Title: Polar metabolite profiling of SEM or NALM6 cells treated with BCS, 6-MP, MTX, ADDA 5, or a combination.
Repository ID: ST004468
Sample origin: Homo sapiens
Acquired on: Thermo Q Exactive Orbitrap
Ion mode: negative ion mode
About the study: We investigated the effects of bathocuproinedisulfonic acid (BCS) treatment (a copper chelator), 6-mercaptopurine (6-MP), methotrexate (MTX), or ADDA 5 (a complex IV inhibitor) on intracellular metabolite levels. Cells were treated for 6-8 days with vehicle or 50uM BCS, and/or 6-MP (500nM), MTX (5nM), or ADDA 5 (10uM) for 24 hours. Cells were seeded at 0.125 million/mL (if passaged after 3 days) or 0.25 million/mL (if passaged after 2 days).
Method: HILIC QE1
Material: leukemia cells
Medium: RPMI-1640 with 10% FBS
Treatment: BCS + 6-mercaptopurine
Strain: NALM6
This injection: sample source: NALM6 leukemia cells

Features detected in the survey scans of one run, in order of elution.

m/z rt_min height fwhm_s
160.041 8.77 1.8e6 27
320.063 8.77 1.7e6 6
291.084 8.77 1.6e6 5
80.965 8.77 1.5e6 6
245.972 8.77 1.4e6 4
248.969 8.77 1.2e6 6
229.012 8.77 1.2e6 5
327.048 8.77 1.0e6 5
72.993 8.77 8.4e5 6
336.071 8.77 8.0e5 6
152.035 8.77 7.8e5 8
366.067 8.77 7.3e5 6
385.016 8.77 6.2e5 8
261.073 8.77 6.1e5 6
290.991 8.77 5.9e5 5
154.981 8.77 5.5e5 8
487.101 8.77 5.3e5 5
259.057 8.77 5.3e5 5
198.005 8.77 5.0e5 6
183.013 8.77 5.0e5 10
167.005 8.77 4.9e5 6
365.084 8.78 1.5e6 6
336.105 8.78 9.8e5 6
247.094 8.78 8.0e5 5
391.033 8.79 6.6e6 5
87.009 8.79 6.3e6 5
94.981 8.79 6.2e6 6
101.025 8.79 5.2e6 6
111.009 8.79 4.4e6 8
89.025 8.79 4.2e6 8
123.999 8.79 3.8e6 6
381.982 8.79 3.6e6 5
106.996 8.79 3.6e6 6
367.052 8.79 3.4e6 5
347.039 8.79 2.9e6 5
413.067 8.79 2.4e6 6
274.057 8.79 2.1e6 6
302.052 8.79 2.1e6 5
390.037 8.79 1.8e6 6
277.057 8.79 1.8e6 6
275.041 8.79 1.7e6 5
85.030 8.79 1.6e6 10
375.038 8.79 1.5e6 4
382.966 8.79 1.4e6 5
249.062 8.79 1.3e6 5
309.019 8.79 1.2e6 5
335.017 8.79 1.2e6 6
566.980 8.79 1.1e6 5
138.986 8.79 1.1e6 8
305.052 8.79 1.1e6 6
119.035 8.79 1.1e6 6
193.062 8.79 1.1e6 8
78.959 8.79 9.3e5 5
259.985 8.79 9.3e5 6
83.014 8.79 8.7e5 8
458.041 8.79 8.3e5 8
212.057 8.79 8.3e5 6
248.078 8.79 7.9e5 6
409.099 8.79 7.8e5 10
154.051 8.79 7.5e5 8
161.009 8.79 7.4e5 6
213.002 8.79 7.3e5 6
364.070 8.79 6.9e5 4
118.999 8.79 6.9e5 5
125.025 8.79 6.7e5 8
144.030 8.79 6.5e5 30
110.991 8.79 6.4e5 18
175.032 8.79 6.0e5 5
319.031 8.79 6.0e5 8
192.988 8.79 6.0e5 6
265.057 8.79 5.9e5 5
141.019 8.79 5.8e5 8
276.988 8.79 5.7e5 5
276.073 8.79 5.4e5 6
230.067 8.79 5.3e5 6
368.009 8.79 4.7e5 5
335.044 8.79 4.6e5 5
174.017 8.93 6.5e6 5
257.982 8.98 5.4e6 5
367.052 8.98 3.1e6 4
142.999 8.98 2.9e6 42
426.023 8.98 2.8e6 5
396.961 8.98 2.4e6 3
126.020 8.98 2.2e6 16
320.063 8.98 1.7e6 5
318.095 8.98 1.5e6 4
302.534 8.98 1.4e6 5
302.052 8.98 1.4e6 5
277.057 8.98 1.4e6 5
381.045 8.98 1.3e6 5
248.969 8.98 1.3e6 5
339.057 8.98 1.3e6 5
275.041 8.98 1.2e6 3
249.062 8.98 1.1e6 6
274.057 8.98 1.1e6 4
607.079 8.98 1.0e6 10
258.039 8.98 9.6e5 5
140.965 8.98 9.3e5 5
335.017 8.98 8.4e5 3
129.030 8.98 7.9e5 21
